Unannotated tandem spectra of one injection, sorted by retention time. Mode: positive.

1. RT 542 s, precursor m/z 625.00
80.974:25 84.960:5 98.984:100 128.061:7 160.076:23 201.047:10 243.092:8 250.159:5 250.216:6 256.101:7 257.107:10 262.216:7 279.094:12 282.222:6 283.264:9 289.154:91 290.158:12 296.295:44 297.297:8 319.225:24 327.157:25 342.316:7 420.199:6 437.215:10 439.230:73 440.233:16 519.351:8 597.288:6

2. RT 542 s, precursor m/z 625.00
80.974:22 84.960:6 98.984:100 135.081:5 160.076:23 201.047:12 243.092:8 250.159:6 250.217:5 256.100:7 257.108:11 262.217:7 279.093:11 280.207:6 282.221:6 283.264:7 289.154:84 290.158:10 296.295:48 297.298:9 319.224:20 327.157:14 342.316:6 437.215:12 439.230:65 440.234:14 563.375:10 597.288:8

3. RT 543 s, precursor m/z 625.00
80.974:24 84.960:9 98.984:100 135.081:7 160.076:32 201.047:16 243.091:10 250.158:9 250.216:8 256.100:9 257.107:13 262.217:11 279.093:16 280.207:8 282.221:8 289.154:82 290.158:10 296.295:72 297.299:14 319.224:23 327.156:13 342.316:9 437.214:18 439.230:82 440.233:18 501.331:10 563.375:24 597.288:16

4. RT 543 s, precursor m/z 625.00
80.974:18 84.960:13 98.985:91 160.076:43 201.047:20 243.093:14 250.159:14 250.218:13 256.102:13 257.107:16 262.216:13 279.093:23 280.207:12 282.222:12 289.154:64 296.237:11 296.295:91 297.298:17 319.224:25 342.315:11 437.215:28 439.230:100 440.233:22 501.333:15 563.376:42 564.379:11 597.288:23 605.387:14

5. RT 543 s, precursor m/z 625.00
80.974:10 84.960:11 98.984:44 160.076:35 201.047:20 250.159:12 256.101:10 257.107:12 262.217:12 270.222:10 279.094:19 280.207:10 282.222:10 289.154:33 296.237:12 296.295:60 297.299:11 319.224:20 342.316:11 343.224:11 367.152:15 437.215:25 439.230:100 440.233:21 501.331:10 563.376:35 597.288:20 605.387:15

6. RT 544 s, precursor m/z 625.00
84.960:11 98.984:26 160.076:36 201.047:21 250.158:11 250.216:10 256.102:11 257.106:11 262.217:14 270.222:11 279.094:22 280.206:9 282.223:10 289.154:17 296.236:11 296.295:35 319.225:18 342.316:11 343.224:13 361.136:15 367.153:32 437.214:25 439.230:100 440.233:22 441.380:15 563.375:25 597.288:14 605.387:19

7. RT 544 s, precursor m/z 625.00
84.960:10 98.984:17 160.076:37 201.047:20 250.216:10 256.101:10 257.107:12 262.216:13 270.222:12 279.093:20 280.206:9 289.153:10 296.236:11 296.295:15 319.225:15 342.315:10 343.224:12 361.136:25 367.152:50 437.215:22 439.230:100 440.233:21 441.380:22 523.250:12 563.375:14 597.290:9 605.386:23 607.402:11

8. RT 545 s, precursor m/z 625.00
84.960:13 98.984:16 160.076:45 201.047:25 250.217:12 256.100:13 257.108:17 262.217:16 270.221:14 279.094:29 280.205:9 289.152:10 294.221:10 296.238:13 312.269:9 319.225:19 342.315:13 361.136:41 367.152:81 368.156:12 437.215:27 439.230:100 440.234:22 441.380:25 523.252:31 605.386:30 606.392:9 607.401:25

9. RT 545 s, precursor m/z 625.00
84.960:13 98.984:13 160.076:49 201.047:23 250.218:11 256.100:11 257.107:17 262.217:15 270.222:12 279.095:26 296.238:12 309.279:18 319.226:21 342.316:13 361.136:46 367.153:100 368.156:15 391.247:15 437.216:27 439.231:84 440.233:18 441.380:17 464.226:12 523.251:56 524.255:15 605.386:37 606.390:11 607.402:35

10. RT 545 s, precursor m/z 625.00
84.960:12 98.985:13 160.076:46 201.047:27 244.100:12 250.217:12 256.100:14 257.107:18 262.217:15 279.094:31 309.279:46 319.226:21 342.315:14 361.136:48 367.152:100 368.156:14 391.245:18 428.374:18 437.216:26 439.231:78 440.233:17 464.226:24 523.251:79 524.255:21 605.386:45 606.391:14 607.401:39 608.405:12

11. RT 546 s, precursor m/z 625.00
160.076:47 201.047:27 244.099:14 250.217:11 256.100:14 257.106:17 262.216:15 279.094:28 282.222:12 309.279:90 310.282:19 319.224:20 342.315:13 361.136:46 367.152:94 368.157:17 391.245:17 401.194:19 428.373:34 437.215:26 439.230:91 440.234:20 464.226:32 523.251:100 524.254:23 605.387:51 606.390:14 607.401:33

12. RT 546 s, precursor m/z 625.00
84.960:11 160.076:42 201.047:20 243.092:10 244.099:13 256.100:12 257.107:16 262.217:13 279.094:24 309.279:100 310.281:24 319.225:17 342.315:11 358.236:11 361.135:33 367.153:70 391.246:12 401.193:17 428.373:38 437.215:27 439.231:98 440.234:21 464.225:26 523.251:99 524.256:24 605.387:45 606.390:12 607.400:20

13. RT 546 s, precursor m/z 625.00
128.061:9 160.076:37 201.047:18 243.092:9 244.099:9 256.099:11 257.107:17 262.217:9 279.094:19 309.279:76 310.282:15 319.224:13 327.157:10 342.315:10 358.236:11 361.136:23 367.152:49 401.193:11 428.374:28 437.214:22 439.231:92 440.234:20 464.225:15 523.251:100 524.255:26 605.387:42 606.391:12 607.398:10

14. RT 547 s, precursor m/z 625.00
84.960:8 128.061:9 157.101:8 160.076:35 201.047:17 243.093:8 256.100:12 257.107:15 262.217:9 279.094:17 282.222:9 309.279:45 310.284:9 319.225:9 327.158:10 342.316:8 361.136:14 367.153:33 428.374:17 437.215:18 439.231:86 440.234:19 523.251:100 524.255:25 525.262:8 605.386:37 606.390:10 614.189:10

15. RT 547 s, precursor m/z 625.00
84.960:9 157.101:8 160.076:35 201.047:18 243.092:9 256.099:12 257.107:14 262.217:9 279.094:20 280.204:8 282.221:9 294.220:7 309.279:24 319.226:9 327.157:9 342.315:9 361.136:10 367.153:24 428.374:8 437.216:16 439.231:83 440.235:19 451.231:8 523.251:100 524.255:24 605.387:39 606.391:11 614.190:10

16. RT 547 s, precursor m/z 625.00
84.960:11 160.076:41 201.047:25 243.092:9 256.099:11 257.107:16 262.216:11 279.093:22 280.204:8 282.220:11 294.222:9 296.238:8 309.279:13 319.224:10 327.156:10 342.315:11 361.136:9 367.153:22 413.193:12 415.208:20 437.215:15 439.230:100 440.234:21 523.251:97 524.255:25 605.387:42 606.390:13 614.190:8

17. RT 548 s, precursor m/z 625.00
84.960:11 160.076:35 201.047:19 243.092:8 250.218:8 256.100:9 257.107:12 262.216:10 264.232:8 279.094:21 282.222:11 284.237:8 294.221:8 300.269:9 312.270:9 319.224:8 342.315:11 367.153:16 413.193:24 415.209:44 416.213:10 437.214:13 439.231:100 440.235:22 523.251:63 524.255:17 605.387:40 606.392:12

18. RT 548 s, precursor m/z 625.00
84.960:12 160.076:34 201.047:19 243.093:9 251.142:8 257.107:10 262.216:10 264.231:8 279.093:18 282.222:8 294.221:8 300.268:9 319.224:9 342.316:11 367.153:10 401.192:8 413.193:34 414.196:8 415.209:65 416.212:15 437.214:13 439.230:100 440.234:21 508.250:13 523.251:46 524.253:12 605.386:36 606.391:10

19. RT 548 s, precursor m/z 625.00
84.960:10 160.076:32 201.047:17 251.145:10 257.106:9 262.217:8 264.232:8 276.102:9 279.093:18 284.237:8 294.221:7 296.237:8 319.223:8 342.315:8 401.192:11 413.193:38 414.196:8 415.208:67 416.211:15 437.214:15 439.230:100 440.234:21 508.251:22 523.251:49 524.254:12 525.264:10 605.386:28 606.390:9

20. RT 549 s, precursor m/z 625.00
84.960:9 160.076:32 201.047:19 251.145:8 257.107:8 262.216:7 276.103:8 279.094:19 284.237:8 296.238:9 300.268:7 319.225:8 342.315:9 401.193:14 413.194:34 414.196:7 415.209:58 416.212:14 437.215:13 439.231:100 440.236:23 508.252:28 509.256:7 523.251:60 524.254:15 525.265:13 605.387:23 609.288:7

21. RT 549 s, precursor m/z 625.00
84.960:10 160.076:35 201.047:17 210.087:12 250.160:8 257.106:8 262.215:7 264.233:7 279.094:18 284.236:8 296.237:8 319.224:9 342.316:9 357.148:7 386.128:8 401.193:18 413.193:22 415.208:39 416.211:9 437.216:11 439.231:100 440.234:21 508.251:27 523.251:67 524.254:18 525.265:19 605.386:20 609.288:8

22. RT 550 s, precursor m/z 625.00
84.960:12 130.066:8 160.076:41 201.047:22 210.087:17 221.121:8 250.160:11 257.107:9 262.217:9 264.233:9 279.094:22 284.237:9 296.237:9 319.225:10 342.316:9 386.129:11 401.193:25 413.192:14 415.209:26 437.215:11 439.231:100 440.234:23 508.251:21 523.251:72 524.254:18 525.266:31 605.386:18 609.287:9

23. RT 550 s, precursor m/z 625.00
84.960:12 160.076:45 201.047:23 210.087:25 243.092:10 250.160:12 257.107:10 262.217:9 279.094:24 284.237:11 296.238:12 319.224:11 342.317:11 356.332:13 357.145:10 401.194:29 413.194:10 415.209:17 437.215:10 439.231:100 440.235:21 508.251:12 523.251:60 524.253:14 525.267:41 526.271:10 605.386:15 609.288:9

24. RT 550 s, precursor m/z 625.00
84.960:14 160.076:47 201.048:27 210.087:32 243.093:12 250.159:11 256.100:11 257.107:13 279.094:26 283.263:11 284.239:14 296.238:11 312.269:11 318.316:11 319.224:11 342.316:12 356.332:13 357.146:11 401.194:26 415.208:19 439.231:100 440.235:21 523.251:43 524.254:11 525.267:50 526.271:14 605.387:13 611.303:15

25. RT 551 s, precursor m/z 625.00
84.960:19 160.076:51 201.047:29 210.087:45 243.092:14 256.100:14 257.107:15 264.232:15 276.232:14 279.094:31 283.263:13 284.237:16 296.237:15 309.279:20 318.316:15 319.224:15 342.318:15 356.331:16 357.147:13 401.193:21 413.194:18 415.209:29 439.231:100 440.235:21 523.251:32 525.266:71 526.269:17 611.304:21

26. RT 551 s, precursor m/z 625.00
84.960:19 160.076:61 201.047:35 210.086:56 243.092:20 256.101:15 257.106:17 262.217:15 264.233:17 279.093:38 284.237:17 296.237:19 309.279:36 312.269:15 319.223:15 342.316:16 356.331:16 357.147:15 413.194:23 415.209:38 428.373:17 439.231:100 440.235:22 523.251:29 525.267:87 526.270:21 552.278:22 611.304:23

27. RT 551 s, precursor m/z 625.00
84.960:21 160.076:68 201.047:37 210.086:65 243.093:21 256.102:19 257.107:21 264.233:21 279.094:42 284.237:18 296.237:21 309.279:54 311.147:16 319.224:19 342.316:18 356.332:17 413.193:26 415.208:36 428.374:23 439.232:94 440.235:21 459.355:38 523.251:40 525.267:100 526.270:25 529.241:19 552.278:41 611.304:25

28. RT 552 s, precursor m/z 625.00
84.960:24 160.076:68 201.047:40 210.086:69 243.091:18 257.106:20 262.216:17 264.232:22 276.232:20 279.093:42 280.207:18 282.221:20 296.237:19 309.278:64 311.146:19 356.330:18 413.193:28 415.208:29 428.372:25 439.232:96 440.235:20 459.354:59 523.252:59 525.266:100 526.271:28 529.239:21 552.277:49 611.304:30

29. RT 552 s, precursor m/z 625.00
84.960:21 160.076:67 201.047:38 210.087:60 257.108:22 264.233:21 279.093:40 280.207:19 294.222:17 296.237:19 309.279:65 319.225:21 342.317:19 356.331:19 365.137:22 401.193:17 413.194:21 428.373:23 439.231:100 440.235:23 459.355:66 523.251:66 524.257:17 525.267:87 526.271:24 529.242:24 552.278:38 611.303:37

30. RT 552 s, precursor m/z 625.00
84.960:18 160.076:47 201.047:31 210.087:39 257.108:15 264.233:16 276.232:13 279.094:29 280.206:13 296.237:15 309.279:42 319.224:15 342.316:12 356.331:13 365.136:29 401.193:18 413.193:14 428.374:16 439.231:100 440.233:21 459.355:36 523.251:62 524.254:14 525.267:60 526.269:14 529.241:16 552.278:18 611.302:39

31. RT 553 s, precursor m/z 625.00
84.960:13 160.076:39 201.047:27 210.087:29 257.107:12 264.232:13 276.232:11 279.094:27 280.206:11 282.221:10 294.221:12 296.237:12 309.279:31 319.223:12 356.332:12 365.136:29 401.193:19 413.193:13 439.231:100 440.234:21 459.354:17 523.251:52 524.257:13 525.267:45 526.269:12 529.241:14 611.303:42 612.308:12

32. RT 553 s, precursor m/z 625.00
84.960:14 160.075:38 201.047:23 210.086:29 257.108:14 264.233:12 276.232:12 279.093:24 280.207:10 282.222:13 294.222:11 296.236:11 309.279:22 319.225:13 356.330:10 365.135:30 401.193:16 413.193:17 439.230:100 440.233:22 523.250:56 524.254:15 525.267:47 526.269:12 529.240:15 596.303:11 611.302:42 612.305:15

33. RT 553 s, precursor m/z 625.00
84.960:17 160.076:51 201.047:32 210.086:38 256.103:13 257.108:18 264.232:16 276.233:16 279.094:33 282.221:12 294.221:12 296.236:15 309.279:19 319.225:17 356.330:12 365.136:28 401.194:13 413.194:33 439.230:100 440.233:21 523.251:81 524.255:21 525.267:66 526.270:16 529.240:19 596.303:20 611.303:57 612.305:18

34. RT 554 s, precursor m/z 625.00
84.960:16 130.066:11 160.076:45 201.046:26 210.087:34 256.103:12 257.108:17 264.233:16 276.233:14 279.094:28 294.222:13 296.237:13 309.279:14 319.224:15 342.317:11 365.137:16 413.193:49 414.196:11 439.230:62 440.234:13 523.251:100 524.254:25 525.266:62 526.271:15 529.241:16 596.304:21 611.303:50 612.305:19

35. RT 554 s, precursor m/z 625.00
84.960:11 160.076:36 201.047:23 210.087:26 256.100:8 257.108:13 262.160:8 264.232:13 276.231:11 279.094:25 282.223:11 296.237:10 312.269:8 319.225:14 342.316:8 356.331:8 413.194:53 414.197:12 415.207:10 439.230:32 523.251:100 524.255:27 525.267:46 526.271:11 529.242:10 596.304:12 611.304:41 612.305:13

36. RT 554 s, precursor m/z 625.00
84.960:11 160.076:31 201.047:19 210.087:15 256.102:8 257.109:12 262.159:8 264.233:10 276.233:10 279.094:20 282.221:9 296.238:9 297.279:10 312.269:8 314.286:7 319.225:14 342.316:7 356.331:7 413.193:54 414.197:12 415.207:21 439.231:21 523.251:100 524.256:24 525.266:35 526.271:8 611.304:35 612.307:11

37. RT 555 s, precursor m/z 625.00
84.960:11 160.076:30 201.047:18 210.087:11 256.101:9 257.109:15 262.159:8 264.233:11 276.232:9 279.094:17 282.221:9 296.236:9 297.278:14 319.226:12 332.139:9 354.122:13 413.193:47 414.195:11 415.209:44 416.212:9 439.230:21 483.179:7 523.251:100 524.255:26 525.266:28 526.271:7 611.303:29 612.305:9

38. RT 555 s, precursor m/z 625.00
84.960:10 160.076:36 201.047:20 210.086:9 251.145:11 256.102:11 257.109:17 264.233:11 276.232:10 279.094:19 282.222:10 296.237:13 297.279:14 319.226:12 332.140:19 344.331:9 354.122:24 355.127:11 413.194:43 414.197:9 415.209:82 416.213:20 439.230:29 483.179:16 523.252:100 524.255:24 525.266:26 611.304:24

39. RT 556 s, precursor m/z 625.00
84.960:8 130.065:8 160.076:30 201.047:16 210.087:8 251.144:14 256.100:9 257.109:15 264.232:10 276.232:10 279.094:17 282.222:9 296.237:14 319.227:8 330.124:9 332.139:20 354.121:26 355.128:14 357.261:8 413.193:29 415.209:100 416.213:25 439.231:29 483.179:16 523.252:73 524.255:18 525.265:17 611.303:18

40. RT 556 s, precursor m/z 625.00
84.960:8 158.154:7 160.076:25 184.073:9 201.047:14 251.145:12 256.099:7 257.108:12 264.233:8 276.233:7 279.093:12 282.221:7 296.237:12 330.123:7 332.139:15 344.331:6 354.121:19 355.127:10 386.131:6 413.194:18 415.209:100 416.212:23 439.231:22 483.179:12 523.251:52 524.254:12 525.266:14 611.304:15

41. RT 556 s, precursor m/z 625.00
84.961:7 158.154:14 160.076:24 184.073:9 201.047:12 251.143:9 256.100:8 257.109:11 264.233:7 276.233:7 279.093:12 282.221:6 296.238:12 332.140:10 354.121:12 386.131:8 397.219:6 413.194:16 415.209:100 416.213:22 439.233:18 483.179:8 496.341:7 523.252:45 524.255:11 525.266:13 609.289:7 611.303:15

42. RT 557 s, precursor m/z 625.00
84.960:7 158.155:24 160.076:27 184.074:11 201.047:13 240.233:7 243.093:7 251.144:10 256.101:9 257.108:11 264.233:8 276.233:8 279.094:13 282.222:7 296.238:13 357.147:12 386.130:10 397.220:7 413.194:15 415.209:100 416.212:23 439.236:15 496.339:7 523.251:54 524.255:14 525.266:14 609.288:7 611.304:17

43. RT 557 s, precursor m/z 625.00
84.960:9 158.154:35 160.076:35 184.074:9 201.047:16 240.233:11 243.092:8 251.143:9 256.101:10 257.108:14 264.233:10 276.233:11 279.094:18 282.222:8 296.238:15 313.236:12 351.130:10 357.147:24 358.366:18 386.130:12 413.194:16 415.209:100 416.212:23 523.252:78 524.255:20 525.265:16 609.288:9 611.304:20

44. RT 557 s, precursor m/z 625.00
84.960:11 158.155:37 160.076:41 201.047:19 240.233:11 243.092:11 251.144:11 256.100:13 257.108:20 264.233:13 276.233:13 279.094:23 296.238:15 313.235:27 351.130:23 357.148:50 358.368:77 359.372:18 386.130:11 392.157:11 413.194:14 415.210:89 416.212:20 523.252:100 524.255:25 525.265:16 609.288:11 611.304:22

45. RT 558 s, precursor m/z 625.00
84.960:6 158.154:15 160.076:27 201.047:12 243.092:6 256.100:11 257.108:14 264.233:9 276.233:8 279.094:13 282.221:6 296.237:10 313.236:24 351.130:19 357.147:38 358.150:7 358.368:100 359.372:23 392.156:10 413.193:7 415.209:41 416.213:9 439.265:7 523.252:62 524.255:16 525.263:9 609.289:7 611.304:12

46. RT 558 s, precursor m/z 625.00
84.960:5 158.154:7 160.076:19 201.047:10 256.100:7 257.109:12 264.233:8 276.232:6 279.095:10 296.238:7 313.236:21 340.358:6 351.131:16 357.147:33 358.150:6 358.368:100 359.372:23 376.179:5 392.157:8 401.288:5 413.194:5 415.209:25 416.213:6 523.252:46 524.255:11 525.264:6 609.289:6 611.304:9

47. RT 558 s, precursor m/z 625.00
84.960:5 160.076:21 201.047:11 256.100:8 257.108:10 264.233:8 276.232:7 279.093:11 296.237:6 313.235:21 319.225:5 340.358:6 351.131:18 357.148:38 358.150:7 358.368:100 359.372:23 376.179:5 392.158:9 401.288:7 410.131:5 415.209:24 416.212:5 523.252:47 524.256:12 525.266:8 609.289:7 611.303:10

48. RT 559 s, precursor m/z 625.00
160.076:29 201.047:15 235.170:7 256.100:8 257.108:13 264.233:12 276.233:11 279.094:18 296.237:8 313.235:23 322.310:10 351.130:28 357.147:53 358.150:11 358.368:100 359.372:23 376.179:8 392.157:13 401.287:10 410.131:8 415.209:33 416.212:7 423.252:9 523.251:70 524.255:17 525.265:12 609.288:12 611.303:15

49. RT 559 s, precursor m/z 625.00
160.076:47 201.047:25 235.170:32 257.108:16 262.145:26 264.232:19 276.232:16 277.180:11 279.093:23 296.237:12 313.235:29 322.311:26 351.130:39 357.147:78 358.149:13 358.368:81 359.371:19 392.158:18 401.287:15 410.130:12 415.210:50 423.251:17 501.247:13 523.251:100 524.254:25 525.264:16 609.289:20 611.303:28

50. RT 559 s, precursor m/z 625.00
160.076:49 179.106:22 201.047:28 235.169:81 246.114:16 257.108:15 262.144:65 264.232:20 276.233:18 277.180:22 279.094:31 296.238:13 313.235:41 322.311:35 351.130:43 357.147:84 358.150:15 358.367:47 392.156:18 401.287:15 415.209:50 423.251:21 501.246:14 523.251:100 524.255:25 525.265:17 609.288:23 611.303:37

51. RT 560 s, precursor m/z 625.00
160.076:38 161.095:10 179.107:30 201.046:20 235.170:100 236.173:16 246.113:17 247.119:15 262.144:79 263.148:13 264.233:15 276.233:14 277.180:29 279.094:23 296.238:11 313.235:41 322.311:21 351.130:28 357.147:56 358.149:10 358.367:15 392.157:12 415.209:26 423.251:11 523.251:53 524.254:13 609.289:16 611.303:27

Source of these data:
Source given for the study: cover crops
Study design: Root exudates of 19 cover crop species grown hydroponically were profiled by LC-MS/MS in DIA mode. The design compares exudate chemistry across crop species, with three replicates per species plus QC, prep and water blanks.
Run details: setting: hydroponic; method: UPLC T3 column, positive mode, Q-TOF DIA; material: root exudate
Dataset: CoverCrop RootExudates LCMS/MS DIA
